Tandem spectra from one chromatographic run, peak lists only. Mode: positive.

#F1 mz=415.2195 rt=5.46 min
{"mz_values": [99.0430, 111.0433, 133.0856, 144.0762, 149.0228, 166.0907, 177.1129, 208.1006, 230.1119, 252.1278, 274.1378, 349.1864, 391.1945, 393.2106], "intensity_values": [469, 228, 1000, 389, 566, 271, 455, 369, 200, 254, 224, 265, 328, 232]}

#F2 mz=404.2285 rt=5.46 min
{"mz_values": [99.0427, 100.0509, 111.0438, 122.0642, 131.0704, 133.0853, 144.0768, 155.0706, 155.0991, 166.0908, 175.0955, 177.1130, 188.1037, 219.1226], "intensity_values": [225, 147, 200, 188, 118, 1000, 269, 173, 106, 205, 146, 345, 114, 200]}

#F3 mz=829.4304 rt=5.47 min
{"mz_values": [133.0847, 177.1146, 178.1145, 192.0756, 199.0970, 273.1133, 305.1648, 336.0811, 419.2271, 526.1046, 615.3342, 624.7388, 825.4852, 829.4342], "intensity_values": [49, 12, 13, 12, 11, 13, 17, 12, 18, 12, 15, 12, 12, 1000]}

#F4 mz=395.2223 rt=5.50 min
{"mz_values": [102.0666, 122.0617, 124.0793, 133.0853, 134.0883, 144.0761, 155.0984, 166.0901, 177.1124, 188.1029, 210.1165, 221.1387, 232.1280, 395.2201], "intensity_values": [112, 49, 77, 1000, 58, 655, 83, 435, 473, 172, 92, 121, 63, 71]}

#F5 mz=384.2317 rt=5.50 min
{"mz_values": [102.0662, 111.0718, 124.0799, 133.0852, 134.0886, 136.9742, 146.0932, 155.0986, 177.1124, 199.1255, 214.9899, 221.1393, 230.9613, 308.9730], "intensity_values": [489, 41, 332, 1000, 41, 54, 130, 227, 325, 47, 37, 40, 32, 33]}

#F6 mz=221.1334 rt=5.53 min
{"mz_values": [96.9523, 101.0123, 102.0238, 106.9976, 118.0640, 120.0446, 120.0796, 134.9556, 135.9564, 189.0720, 190.0737, 191.0851, 192.0943, 203.0829], "intensity_values": [84, 164, 100, 107, 187, 110, 113, 460, 107, 468, 177, 1000, 197, 177]}

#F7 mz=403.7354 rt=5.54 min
{"mz_values": [118.9826, 122.0786, 125.0261, 133.0859, 134.9774, 149.0219, 152.9464, 152.9878, 161.0484, 166.0897, 177.1135, 200.0838, 203.0406, 247.0294], "intensity_values": [527, 330, 330, 829, 713, 260, 1000, 318, 229, 287, 353, 221, 694, 279]}

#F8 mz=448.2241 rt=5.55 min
{"mz_values": [99.0426, 133.0853, 166.0899, 177.1121, 230.1146, 252.1264, 274.1407, 296.1539, 393.2135, 437.2372, 445.2216, 445.7201, 446.2290, 448.2281], "intensity_values": [15, 19, 10, 11, 11, 11, 10, 11, 11, 34, 48, 23, 16, 1000]}

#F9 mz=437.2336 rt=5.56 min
{"mz_values": [99.0434, 111.0429, 128.1062, 129.0537, 133.0851, 144.0776, 165.0824, 166.0888, 177.1119, 230.1139, 241.1356, 252.1267, 296.1532, 321.1815], "intensity_values": [233, 241, 708, 205, 1000, 349, 182, 208, 242, 201, 177, 224, 174, 873]}

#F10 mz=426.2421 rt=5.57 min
{"mz_values": [99.0429, 102.0662, 111.0431, 122.0633, 133.0855, 144.0766, 155.0701, 166.0905, 175.0973, 177.1123, 188.1044, 210.1168, 221.1383, 417.2411], "intensity_values": [118, 89, 136, 157, 1000, 628, 138, 318, 87, 290, 151, 93, 93, 90]}

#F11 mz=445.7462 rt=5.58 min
{"mz_values": [99.0433, 111.0442, 120.0801, 122.0632, 124.0805, 128.1059, 129.1091, 131.0693, 133.0850, 175.1486, 176.1514, 349.1871, 401.2158, 422.1875], "intensity_values": [617, 398, 790, 451, 398, 1000, 466, 504, 834, 767, 391, 384, 474, 489]}

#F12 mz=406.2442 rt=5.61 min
{"mz_values": [102.0666, 111.0724, 124.0798, 131.0693, 133.0852, 134.0880, 146.0927, 155.0981, 168.1069, 177.1121, 178.1157, 188.0715, 199.1266, 221.1380], "intensity_values": [483, 84, 292, 64, 1000, 52, 122, 304, 41, 384, 32, 36, 80, 80]}

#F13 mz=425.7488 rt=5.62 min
{"mz_values": [99.0418, 102.0655, 105.0337, 122.0631, 133.0848, 144.0771, 166.0897, 177.1131, 185.1253, 188.0749, 188.0999, 210.1151, 233.0706, 243.1276], "intensity_values": [124, 152, 148, 351, 1000, 506, 323, 412, 141, 122, 138, 258, 148, 131]}

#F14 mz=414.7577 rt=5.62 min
{"mz_values": [102.0662, 116.0698, 120.0795, 130.0649, 133.0854, 144.0754, 149.0237, 159.0922, 166.0896, 170.0596, 177.1120, 186.1273, 258.1567, 287.1481], "intensity_values": [210, 81, 84, 141, 1000, 146, 592, 157, 258, 142, 266, 71, 116, 85]}

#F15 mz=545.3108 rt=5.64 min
{"mz_values": [95.0471, 102.0537, 133.0863, 134.0894, 134.9565, 136.0721, 147.1117, 155.0720, 166.0863, 177.1141, 303.0963, 470.7450, 478.2289, 480.1663], "intensity_values": [360, 185, 1000, 207, 266, 198, 203, 315, 189, 347, 198, 243, 203, 243]}

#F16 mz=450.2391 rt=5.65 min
{"mz_values": [99.0433, 133.0853, 144.0763, 166.0898, 177.1121, 188.1036, 210.1153, 439.2535, 439.7524, 447.2360, 447.7386, 448.2299, 448.7267, 450.2434], "intensity_values": [9, 77, 45, 31, 20, 20, 27, 16, 9, 43, 22, 28, 11, 1000]}

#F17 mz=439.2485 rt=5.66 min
{"mz_values": [102.0663, 122.0625, 124.0799, 133.0853, 144.0764, 146.0933, 166.0902, 177.1120, 188.1028, 210.1155, 221.1375, 232.1283, 254.1426, 439.2497], "intensity_values": [127, 85, 66, 1000, 678, 75, 565, 490, 408, 200, 195, 108, 64, 68]}

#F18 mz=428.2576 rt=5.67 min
{"mz_values": [102.0661, 111.0718, 124.0796, 131.0699, 133.0852, 134.0891, 146.0931, 155.0984, 168.1063, 177.1118, 199.1259, 221.1380, 243.1511], "intensity_values": [460, 64, 373, 42, 1000, 47, 186, 339, 40, 354, 86, 115, 30]}

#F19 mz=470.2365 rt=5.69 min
{"mz_values": [99.0424, 100.0508, 102.0663, 111.0430, 122.0633, 124.0802, 129.0556, 131.0692, 133.0853, 144.0773, 155.0694, 166.0918, 177.1119, 470.2424], "intensity_values": [434, 86, 243, 273, 261, 94, 91, 164, 1000, 185, 164, 162, 177, 368]}

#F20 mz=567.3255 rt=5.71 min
{"mz_values": [99.0434, 111.0422, 113.0571, 117.0907, 131.0701, 133.0853, 155.0675, 177.1105, 195.1220, 199.0931, 283.1746, 287.1505, 492.2505, 492.7523], "intensity_values": [146, 104, 111, 119, 100, 1000, 109, 250, 157, 322, 136, 131, 111, 188]}

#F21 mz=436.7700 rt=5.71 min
{"mz_values": [102.0664, 120.0806, 124.0802, 133.0854, 134.0890, 144.0765, 146.0941, 149.0228, 155.0981, 166.0886, 177.1119, 188.1006, 220.0898, 221.1365], "intensity_values": [212, 93, 126, 1000, 160, 416, 114, 107, 174, 313, 384, 101, 96, 176]}

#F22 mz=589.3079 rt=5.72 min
{"mz_values": [95.0486, 111.0435, 113.0578, 119.0497, 131.0685, 133.0856, 134.0885, 137.0588, 151.0964, 155.0700, 157.0840, 177.1125, 239.1476, 589.3127], "intensity_values": [90, 93, 80, 67, 152, 1000, 93, 113, 103, 99, 70, 290, 78, 582]}

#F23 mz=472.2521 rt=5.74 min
{"mz_values": [133.0853, 144.0764, 166.0892, 177.1118, 188.1028, 210.1156, 232.1306, 461.2654, 461.7661, 469.2497, 469.7504, 470.2420, 470.7464, 472.2568], "intensity_values": [68, 36, 40, 26, 21, 13, 9, 21, 11, 31, 18, 34, 9, 1000]}

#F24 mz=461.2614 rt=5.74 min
{"mz_values": [102.0665, 124.0796, 133.0852, 144.0763, 155.0987, 166.0896, 177.1120, 188.1032, 199.1252, 210.1167, 221.1385, 232.1293, 254.1427, 461.2645], "intensity_values": [98, 85, 1000, 733, 102, 538, 410, 354, 63, 195, 134, 149, 96, 68]}

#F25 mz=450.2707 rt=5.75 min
{"mz_values": [102.0665, 111.0718, 124.0801, 131.0700, 133.0853, 134.0886, 146.0930, 155.0983, 177.1118, 199.1255, 221.1387, 243.1521], "intensity_values": [301, 36, 302, 37, 1000, 50, 144, 280, 402, 115, 142, 31]}

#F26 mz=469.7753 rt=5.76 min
{"mz_values": [124.0801, 133.0856, 144.0765, 166.0892, 177.1124, 188.1026, 210.1164, 221.1361, 229.1552, 232.1287, 254.1421, 276.1541, 461.2651, 461.7689], "intensity_values": [123, 1000, 523, 580, 318, 532, 276, 152, 93, 323, 188, 111, 523, 229]}

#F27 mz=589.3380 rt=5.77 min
{"mz_values": [99.0422, 111.0429, 131.0694, 133.0853, 134.0886, 177.1124, 178.1149, 195.1243, 221.1382, 239.1481, 327.2001, 371.2227, 375.2055, 514.2684], "intensity_values": [121, 174, 104, 1000, 177, 421, 96, 174, 121, 163, 93, 109, 103, 92]}

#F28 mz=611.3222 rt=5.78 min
{"mz_values": [95.0480, 99.0426, 107.0685, 111.0436, 131.0692, 133.0853, 137.0588, 155.0693, 175.0981, 177.1123, 195.1246, 199.0951, 243.1228, 611.3264], "intensity_values": [73, 48, 49, 167, 73, 1000, 61, 121, 84, 217, 53, 71, 85, 536]}

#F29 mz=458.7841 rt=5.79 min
{"mz_values": [102.0676, 133.0853, 134.0869, 144.0760, 166.0896, 177.1121, 188.1029, 199.1255, 210.1161, 221.1389, 232.1283, 265.1638, 371.2656, 455.3157], "intensity_values": [80, 1000, 120, 647, 281, 445, 567, 96, 171, 232, 220, 88, 119, 91]}

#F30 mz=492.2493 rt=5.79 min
{"mz_values": [99.0435, 111.0445, 122.0635, 124.0802, 131.0710, 133.0853, 144.0765, 146.0923, 166.0898, 177.1112, 188.1011, 210.1147, 211.1448, 221.1378], "intensity_values": [171, 127, 147, 99, 110, 1000, 510, 107, 343, 238, 102, 99, 126, 153]}

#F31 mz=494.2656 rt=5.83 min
{"mz_values": [133.0850, 144.0763, 166.0901, 177.1125, 188.1042, 210.1149, 232.1296, 483.2767, 483.7823, 491.2611, 491.7662, 492.2562, 492.7574, 494.2701], "intensity_values": [54, 38, 30, 21, 22, 17, 14, 18, 12, 25, 18, 17, 12, 1000]}

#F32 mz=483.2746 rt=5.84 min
{"mz_values": [124.0795, 131.0686, 133.0857, 144.0761, 155.0981, 166.0903, 177.1120, 188.1029, 210.1161, 221.1395, 232.1299, 254.1443, 276.1539, 483.2755], "intensity_values": [66, 69, 1000, 688, 112, 743, 421, 511, 282, 151, 159, 75, 96, 102]}

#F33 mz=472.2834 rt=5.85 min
{"mz_values": [102.0665, 111.0720, 124.0801, 131.0693, 133.0851, 134.0890, 146.0918, 155.0981, 175.0938, 177.1121, 199.1256, 221.1386, 243.1493, 470.2402], "intensity_values": [286, 75, 247, 49, 1000, 43, 118, 313, 42, 465, 140, 219, 50, 84]}

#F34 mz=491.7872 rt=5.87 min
{"mz_values": [102.0665, 111.0717, 124.0803, 131.0703, 133.0852, 134.0882, 146.0936, 155.0985, 168.1070, 177.1122, 199.1251, 221.1384, 243.1521], "intensity_values": [306, 48, 203, 38, 1000, 50, 119, 233, 40, 422, 159, 147, 65]}

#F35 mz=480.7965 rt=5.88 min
{"mz_values": [102.0664, 133.0849, 144.0748, 155.0980, 166.0890, 177.1115, 188.1035, 197.1281, 198.1335, 199.1266, 210.1161, 221.1396, 254.1423, 441.2899], "intensity_values": [188, 1000, 522, 263, 679, 423, 290, 331, 164, 379, 369, 280, 212, 235]}

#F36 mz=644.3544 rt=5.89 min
{"mz_values": [133.0850, 143.1195, 150.0252, 171.1079, 177.1134, 217.1057, 303.0960, 393.2048, 435.2975, 435.7988, 437.2363, 438.2417, 481.2613, 641.3697], "intensity_values": [1000, 332, 219, 265, 224, 500, 224, 230, 786, 281, 337, 235, 322, 306]}

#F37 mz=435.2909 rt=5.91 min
{"mz_values": [129.1017, 133.0860, 143.1172, 147.1129, 171.1126, 185.1642, 213.1596, 257.1609, 258.1448, 270.1817, 275.1706, 355.2696, 388.2563, 435.2954], "intensity_values": [95, 85, 587, 83, 500, 143, 184, 125, 129, 156, 224, 84, 206, 1000]}

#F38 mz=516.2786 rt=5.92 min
{"mz_values": [102.0665, 111.0720, 124.0796, 133.0855, 134.0887, 146.0934, 155.0985, 166.0888, 177.1116, 199.1248, 221.1394, 243.1504, 513.2782, 516.2827], "intensity_values": [145, 46, 161, 584, 41, 69, 149, 41, 268, 118, 94, 51, 43, 1000]}

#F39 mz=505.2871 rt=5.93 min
{"mz_values": [133.0852, 144.0760, 155.0979, 166.0900, 177.1117, 188.1037, 210.1161, 221.1385, 232.1289, 236.7308, 254.1417, 503.2672, 503.5968, 505.2925], "intensity_values": [1000, 710, 136, 942, 508, 505, 355, 175, 225, 140, 261, 294, 312, 236]}

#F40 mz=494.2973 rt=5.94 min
{"mz_values": [102.0667, 111.0710, 124.0807, 133.0854, 134.0889, 146.0933, 155.0979, 168.1080, 177.1113, 199.1264, 211.1448, 221.1381, 265.1659, 479.2392], "intensity_values": [206, 79, 258, 1000, 71, 76, 295, 82, 475, 214, 65, 167, 74, 67]}

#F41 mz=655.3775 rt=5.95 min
{"mz_values": [113.0578, 133.0850, 155.0722, 175.0946, 177.1116, 195.1205, 219.1237, 221.1367, 239.1474, 327.1996, 331.1730, 371.2238, 375.1984, 538.2868], "intensity_values": [62, 1000, 81, 102, 392, 100, 84, 131, 101, 136, 86, 64, 66, 90]}

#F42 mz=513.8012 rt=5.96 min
{"mz_values": [102.0663, 111.0720, 117.0904, 124.0801, 131.0697, 133.0855, 134.0889, 146.0938, 155.0990, 168.1057, 175.0950, 177.1123, 199.1272, 221.1395], "intensity_values": [498, 53, 39, 311, 38, 1000, 49, 154, 220, 32, 39, 323, 32, 65]}

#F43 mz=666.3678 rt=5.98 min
{"mz_values": [133.0851, 144.0764, 175.0534, 203.0444, 205.0419, 233.1350, 249.0392, 314.2032, 328.0146, 393.2073, 548.8602, 581.2462, 589.2925, 663.6653], "intensity_values": [1000, 223, 284, 218, 228, 284, 178, 193, 335, 244, 249, 188, 198, 254]}

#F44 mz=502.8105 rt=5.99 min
{"mz_values": [120.0805, 131.0693, 133.0842, 135.0935, 144.0756, 177.1120, 193.0617, 220.0963, 261.1338, 263.1348, 349.1758, 393.2131, 425.1499, 501.2714], "intensity_values": [266, 215, 1000, 198, 245, 468, 304, 236, 300, 207, 203, 266, 207, 287]}

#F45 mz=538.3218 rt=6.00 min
{"mz_values": [102.0662, 111.0721, 117.0895, 124.0798, 131.0706, 133.0852, 134.0885, 146.0937, 155.0988, 177.1124, 199.1253, 221.1385, 243.1520, 265.1649], "intensity_values": [288, 38, 41, 227, 37, 1000, 72, 102, 288, 538, 173, 195, 102, 87]}

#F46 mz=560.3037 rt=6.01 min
{"mz_values": [133.0853, 144.0762, 166.0899, 177.1118, 188.1034, 210.1170, 232.1293, 276.1550, 549.3166, 549.8199, 557.3014, 557.8325, 558.3282, 560.3091], "intensity_values": [61, 38, 37, 32, 29, 27, 22, 11, 20, 15, 25, 31, 15, 1000]}

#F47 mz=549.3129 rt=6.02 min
{"mz_values": [124.0799, 133.0853, 134.0895, 144.0764, 166.0901, 177.1125, 188.1029, 210.1165, 221.1385, 232.1297, 254.1431, 265.1646, 276.1566, 549.3192], "intensity_values": [77, 1000, 78, 657, 537, 403, 435, 274, 213, 264, 177, 90, 96, 163]}

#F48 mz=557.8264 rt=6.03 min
{"mz_values": [102.0665, 133.0851, 144.0764, 166.0893, 177.1118, 188.1031, 210.1165, 221.1388, 232.1293, 254.1427, 276.1553, 549.3178, 549.8192, 557.8318], "intensity_values": [124, 1000, 644, 459, 425, 313, 280, 183, 157, 163, 127, 396, 193, 443]}

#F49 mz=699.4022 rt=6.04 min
{"mz_values": [111.0429, 113.0579, 131.0682, 133.0853, 134.0895, 175.0993, 177.1118, 219.1202, 221.1366, 239.1494, 327.2014, 331.1744, 415.2538, 507.2790], "intensity_values": [102, 118, 92, 1000, 60, 66, 359, 59, 106, 117, 145, 59, 105, 68]}

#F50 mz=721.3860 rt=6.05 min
{"mz_values": [113.0584, 131.0702, 133.0852, 177.1118, 178.1160, 221.1372, 239.1490, 283.1749, 287.1505, 327.1991, 371.2242, 441.2971, 442.2995, 721.3918], "intensity_values": [90, 64, 1000, 384, 72, 112, 75, 84, 69, 74, 94, 287, 70, 485]}

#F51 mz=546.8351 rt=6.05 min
{"mz_values": [117.0893, 124.0799, 131.1183, 133.0849, 144.0755, 166.0889, 177.1114, 185.1278, 186.0859, 188.1042, 191.0842, 221.1373, 232.1302, 265.1635], "intensity_values": [110, 193, 104, 1000, 711, 621, 388, 109, 110, 329, 79, 174, 96, 84]}

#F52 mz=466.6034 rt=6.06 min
{"mz_values": [133.0864, 134.0856, 135.0716, 166.0883, 177.1124, 195.1220, 221.1374, 285.1202, 317.0936, 327.2021, 463.2482, 463.7483, 464.2424, 464.7426], "intensity_values": [289, 67, 115, 59, 147, 75, 75, 59, 63, 68, 128, 80, 1000, 280]}

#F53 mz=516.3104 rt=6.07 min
{"mz_values": [102.0655, 133.0872, 136.9739, 137.0576, 144.0768, 159.0622, 166.0892, 177.1137, 305.1576, 349.1833, 419.2241, 437.2383, 441.3000, 481.2631], "intensity_values": [386, 1000, 267, 280, 258, 339, 297, 407, 377, 322, 258, 500, 606, 297]}

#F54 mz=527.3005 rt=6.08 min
{"mz_values": [95.0478, 111.0428, 113.0589, 131.0690, 133.0855, 135.0731, 137.0585, 155.0704, 177.1127, 243.1232, 349.1844, 437.2378, 481.2638, 525.2910], "intensity_values": [81, 137, 86, 121, 1000, 74, 121, 66, 264, 78, 62, 73, 102, 94]}

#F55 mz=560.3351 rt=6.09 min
{"mz_values": [102.0666, 124.0797, 131.0698, 133.0855, 146.0940, 155.0985, 168.1054, 177.1118, 199.1245, 221.1376, 243.1512, 265.1649, 309.1900, 560.3386], "intensity_values": [233, 209, 65, 1000, 134, 275, 46, 519, 241, 215, 122, 119, 43, 62]}

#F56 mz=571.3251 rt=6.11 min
{"mz_values": [102.0675, 133.0858, 144.0762, 155.0986, 166.0903, 177.1120, 188.1026, 210.1157, 221.1364, 232.1292, 254.1439, 265.1641, 276.1552, 571.3328], "intensity_values": [82, 1000, 790, 126, 684, 444, 436, 333, 138, 317, 188, 98, 119, 144]}

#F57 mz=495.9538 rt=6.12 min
{"mz_values": [133.0853, 134.0882, 177.1119, 178.1161, 185.1292, 195.1213, 284.1970, 327.2018, 371.2267, 388.2564, 491.8381, 492.3377, 492.8387, 493.3403], "intensity_values": [1000, 109, 494, 104, 173, 152, 122, 136, 108, 135, 350, 656, 193, 145]}

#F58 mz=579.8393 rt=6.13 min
{"mz_values": [102.0664, 124.0804, 131.0693, 133.0853, 134.0894, 146.0937, 155.0988, 168.1067, 177.1121, 199.1255, 221.1384, 243.1519, 265.1648, 303.0999], "intensity_values": [212, 196, 59, 1000, 51, 95, 250, 35, 530, 166, 272, 136, 73, 104]}

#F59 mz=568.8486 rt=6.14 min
{"mz_values": [120.0801, 133.0852, 144.0768, 155.0696, 155.0962, 166.0894, 177.1125, 185.1289, 188.1034, 221.1416, 233.0688, 427.8116, 525.2857, 552.9460], "intensity_values": [120, 1000, 502, 116, 116, 412, 298, 159, 324, 124, 131, 159, 144, 206]}

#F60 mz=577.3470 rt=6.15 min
{"mz_values": [102.0661, 124.0810, 131.0697, 133.0852, 146.0928, 155.0992, 177.1126, 199.1257, 221.1366, 243.1512, 265.1641, 388.2572, 537.9385, 574.6357], "intensity_values": [230, 219, 70, 1000, 220, 222, 380, 246, 324, 65, 121, 79, 86, 72]}

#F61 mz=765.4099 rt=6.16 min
{"mz_values": [131.0704, 133.0852, 134.0881, 177.1127, 221.1378, 239.1497, 243.1217, 283.1763, 287.1492, 327.2022, 338.1925, 371.2283, 459.2810, 765.4172], "intensity_values": [96, 1000, 89, 399, 95, 66, 83, 56, 55, 114, 61, 93, 101, 408]}

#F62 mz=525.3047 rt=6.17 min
{"mz_values": [95.0484, 99.0421, 102.0671, 111.0424, 113.0587, 117.0891, 124.0796, 133.0856, 137.0600, 145.0728, 155.0694, 175.0953, 177.1118, 199.0956], "intensity_values": [83, 69, 56, 125, 154, 75, 76, 1000, 77, 65, 97, 54, 261, 43]}

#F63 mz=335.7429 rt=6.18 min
{"mz_values": [129.1016, 130.0858, 147.1123, 171.1493, 172.1522, 185.1648, 186.1676, 199.1440, 213.1596, 214.1628, 242.1868, 260.1970, 261.2008, 312.2289], "intensity_values": [194, 262, 604, 1000, 80, 522, 68, 411, 468, 71, 61, 875, 129, 117]}

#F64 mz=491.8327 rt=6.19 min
{"mz_values": [147.1126, 171.1120, 185.1284, 213.1604, 256.2018, 257.1605, 258.1456, 275.1717, 284.1970, 355.2697, 383.2648, 388.2553, 487.3230, 491.8376], "intensity_values": [70, 58, 421, 83, 146, 48, 52, 125, 163, 69, 76, 137, 82, 1000]}

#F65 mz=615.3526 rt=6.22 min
{"mz_values": [124.0798, 133.0853, 144.0761, 155.0985, 166.0899, 177.1119, 188.1035, 199.1249, 210.1154, 221.1387, 232.1295, 254.1423, 276.1551, 615.3569], "intensity_values": [57, 1000, 470, 95, 653, 505, 515, 70, 338, 158, 267, 145, 136, 86]}

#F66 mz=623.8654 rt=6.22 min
{"mz_values": [102.0665, 124.0797, 131.0698, 133.0853, 146.0924, 155.0979, 166.0898, 175.0950, 177.1119, 199.1247, 221.1389, 243.1500, 265.1640, 623.8649], "intensity_values": [193, 157, 67, 1000, 78, 245, 90, 49, 468, 168, 200, 89, 91, 56]}

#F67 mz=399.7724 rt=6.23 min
{"mz_values": [102.0666, 124.0792, 129.1010, 133.0852, 146.0934, 155.0989, 171.1513, 177.1126, 185.1651, 199.1423, 212.9898, 213.1580, 247.0312, 325.0450], "intensity_values": [672, 250, 178, 1000, 143, 215, 183, 344, 107, 216, 112, 148, 128, 233]}

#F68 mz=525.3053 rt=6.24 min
{"mz_values": [95.0485, 113.0594, 133.0856, 151.0955, 155.0979, 177.1123, 195.1195, 201.1133, 221.1393, 239.1516, 245.1276, 331.1754, 415.2555, 523.2906], "intensity_values": [132, 112, 1000, 104, 113, 640, 84, 76, 155, 111, 72, 145, 90, 88]}

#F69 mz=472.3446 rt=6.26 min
{"mz_values": [129.1001, 130.0862, 147.1126, 157.0621, 185.1622, 213.1604, 242.1483, 256.1301, 257.1615, 258.1478, 275.1721, 355.1995, 388.2531, 469.3266], "intensity_values": [812, 518, 320, 431, 401, 533, 492, 1000, 538, 289, 381, 381, 350, 289]}

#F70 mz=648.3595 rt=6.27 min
{"mz_values": [102.0664, 124.0800, 131.0694, 133.0852, 144.0765, 146.0925, 155.0985, 177.1118, 199.1247, 221.1385, 243.1518, 265.1642, 646.3839, 648.3611], "intensity_values": [145, 127, 70, 770, 56, 73, 158, 376, 104, 212, 99, 95, 56, 1000]}

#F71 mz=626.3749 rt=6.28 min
{"mz_values": [102.0667, 124.0805, 131.0710, 133.0851, 146.0932, 155.0992, 177.1124, 178.1151, 199.1251, 221.1391, 243.1512, 265.1644, 309.1916, 611.3185], "intensity_values": [187, 153, 55, 1000, 158, 269, 454, 52, 177, 271, 232, 107, 53, 58]}

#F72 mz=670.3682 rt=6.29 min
{"mz_values": [133.0849, 144.0765, 166.0904, 177.1116, 188.1028, 210.1157, 221.1376, 232.1288, 254.1420, 659.3848, 659.8856, 667.8968, 668.3947, 670.3740], "intensity_values": [96, 63, 53, 43, 56, 40, 16, 17, 19, 17, 14, 53, 47, 1000]}

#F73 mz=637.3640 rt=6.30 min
{"mz_values": [133.0853, 144.0762, 146.0913, 155.0984, 166.0899, 177.1133, 188.1019, 221.1386, 232.1303, 254.1425, 591.3158, 635.3424, 635.6777, 637.3701], "intensity_values": [1000, 291, 191, 130, 830, 563, 243, 200, 215, 135, 143, 274, 246, 137]}

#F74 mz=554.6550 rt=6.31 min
{"mz_values": [133.0851, 155.0990, 177.1127, 199.1224, 221.1388, 239.1492, 265.1676, 283.1744, 327.1994, 371.2313, 503.3083, 552.2911, 552.7950, 554.6565], "intensity_values": [1000, 78, 488, 75, 140, 65, 96, 135, 63, 116, 86, 353, 236, 167]}

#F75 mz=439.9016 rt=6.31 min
{"mz_values": [102.0663, 124.0796, 133.0848, 144.0765, 146.0934, 155.0982, 166.0905, 177.1118, 188.1032, 199.1252, 210.1165, 221.1391, 232.1289, 439.9036], "intensity_values": [363, 418, 1000, 453, 144, 379, 417, 514, 348, 135, 215, 189, 208, 202]}

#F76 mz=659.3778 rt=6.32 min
{"mz_values": [102.0664, 117.0910, 131.0693, 133.0850, 144.0761, 166.0899, 177.1113, 188.1024, 210.1159, 221.1383, 232.1289, 254.1431, 265.1631, 276.1555], "intensity_values": [88, 65, 101, 1000, 560, 627, 339, 390, 205, 168, 209, 190, 86, 134]}

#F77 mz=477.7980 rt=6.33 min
{"mz_values": [102.0665, 124.0796, 133.0867, 157.0599, 177.1115, 213.1599, 228.1346, 256.1299, 257.1326, 257.1628, 258.1464, 275.1721, 355.1985, 388.2551], "intensity_values": [231, 188, 142, 181, 143, 145, 204, 1000, 127, 148, 210, 321, 607, 419]}

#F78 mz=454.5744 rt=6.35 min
{"mz_values": [102.0662, 122.0622, 124.0797, 133.0853, 144.0768, 146.0932, 149.0851, 166.0907, 177.1116, 188.1022, 190.1206, 221.1381, 349.1862, 452.9148], "intensity_values": [472, 83, 428, 1000, 461, 214, 55, 240, 282, 78, 77, 145, 56, 68]}

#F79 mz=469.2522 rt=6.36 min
{"mz_values": [102.0665, 124.0801, 133.0851, 144.0758, 146.0924, 155.0990, 166.0898, 177.1117, 188.1024, 210.1162, 221.1368, 232.1289, 467.2498, 469.2559], "intensity_values": [100, 90, 354, 184, 67, 95, 183, 230, 163, 62, 78, 77, 101, 1000]}

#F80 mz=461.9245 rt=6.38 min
{"mz_values": [102.0664, 111.0716, 124.0800, 131.0702, 133.0852, 146.0932, 155.0985, 168.1066, 177.1121, 190.1189, 199.1251, 221.1381, 243.1520, 265.1655], "intensity_values": [426, 55, 365, 48, 1000, 232, 468, 79, 620, 46, 220, 231, 82, 50]}

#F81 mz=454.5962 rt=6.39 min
{"mz_values": [102.0662, 124.0792, 133.0855, 144.0761, 146.0930, 155.0988, 166.0900, 177.1120, 188.1026, 210.1180, 213.1227, 221.1371, 243.1494, 312.1896], "intensity_values": [384, 269, 1000, 704, 203, 461, 436, 724, 518, 200, 381, 284, 182, 128]}

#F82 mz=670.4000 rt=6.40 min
{"mz_values": [102.0665, 113.0587, 124.0792, 131.0699, 133.0853, 146.0925, 155.0994, 177.1120, 199.1264, 221.1386, 243.1507, 265.1659, 287.1716, 393.2944], "intensity_values": [344, 115, 84, 129, 1000, 252, 316, 432, 175, 257, 184, 155, 102, 93]}

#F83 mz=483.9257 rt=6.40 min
{"mz_values": [102.0663, 124.0797, 133.0853, 144.0761, 146.0927, 155.0983, 166.0903, 177.1128, 188.1031, 210.1164, 221.1381, 481.9245, 482.2617, 483.9308], "intensity_values": [68, 92, 392, 239, 78, 114, 216, 209, 130, 82, 73, 118, 80, 1000]}

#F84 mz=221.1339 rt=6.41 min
{"mz_values": [107.0493, 115.0526, 119.0005, 121.0760, 134.9554, 159.0125, 189.0672, 190.0767, 191.0855, 192.0904, 193.0972, 202.0771, 203.0835, 218.0804], "intensity_values": [90, 97, 79, 99, 380, 70, 204, 88, 1000, 378, 115, 108, 66, 65]}

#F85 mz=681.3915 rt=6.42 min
{"mz_values": [133.0848, 134.0857, 177.1105, 188.1017, 232.1324, 247.8778, 279.0003, 441.2859, 481.2607, 624.3545, 635.6760, 657.3718, 679.3701, 679.7008], "intensity_values": [1000, 170, 309, 322, 313, 209, 170, 191, 174, 174, 344, 170, 822, 335]}

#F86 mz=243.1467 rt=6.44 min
{"mz_values": [98.0580, 114.9957, 115.0531, 120.0809, 121.0839, 123.0033, 153.0658, 154.0725, 162.9720, 167.0604, 197.1545, 204.0962, 239.2002, 240.2054], "intensity_values": [435, 250, 250, 905, 384, 569, 198, 500, 267, 384, 547, 185, 1000, 198]}

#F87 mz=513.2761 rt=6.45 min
{"mz_values": [133.0855, 144.0760, 166.0902, 177.1107, 188.1040, 210.1160, 221.1384, 232.1289, 254.1428, 505.9547, 506.2893, 511.2762, 511.6133, 513.2812], "intensity_values": [66, 54, 67, 41, 38, 48, 18, 34, 21, 43, 37, 94, 111, 1000]}

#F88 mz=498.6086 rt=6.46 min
{"mz_values": [102.0664, 124.0799, 133.0851, 144.0762, 146.0933, 155.0989, 166.0903, 177.1120, 188.1033, 199.1251, 210.1165, 221.1383, 232.1285, 498.6057], "intensity_values": [229, 314, 1000, 500, 170, 188, 486, 604, 350, 143, 291, 249, 156, 966]}

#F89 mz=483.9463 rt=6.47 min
{"mz_values": [102.0665, 124.0806, 133.0855, 144.0763, 146.0934, 155.0988, 166.0896, 177.1118, 188.1022, 199.1251, 210.1154, 221.1378, 232.1294, 276.1555], "intensity_values": [295, 257, 1000, 506, 225, 243, 371, 569, 356, 213, 225, 232, 201, 97]}

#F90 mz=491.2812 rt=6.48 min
{"mz_values": [102.0662, 111.0720, 124.0801, 133.0852, 134.0886, 146.0930, 155.0985, 168.1069, 177.1119, 178.1150, 199.1251, 221.1381, 243.1507, 265.1647], "intensity_values": [366, 48, 389, 1000, 46, 212, 441, 70, 615, 48, 275, 338, 124, 102]}

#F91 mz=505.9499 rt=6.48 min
{"mz_values": [102.0661, 124.0798, 133.0852, 144.0762, 146.0932, 155.0986, 166.0899, 177.1122, 188.1030, 199.1253, 210.1160, 221.1383, 243.1507, 265.1656], "intensity_values": [366, 348, 1000, 148, 201, 387, 130, 604, 119, 195, 97, 290, 130, 125]}

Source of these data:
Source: Photorhabdus or Xenorhabdus
Mass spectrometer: impact
Preparation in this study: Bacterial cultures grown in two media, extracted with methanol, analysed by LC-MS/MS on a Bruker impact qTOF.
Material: bacterial culture extract
Extract: methanol
Method: Bruker impact qTOF LC-MS/MS
Data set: PhotoXeno Thai screen
Accession: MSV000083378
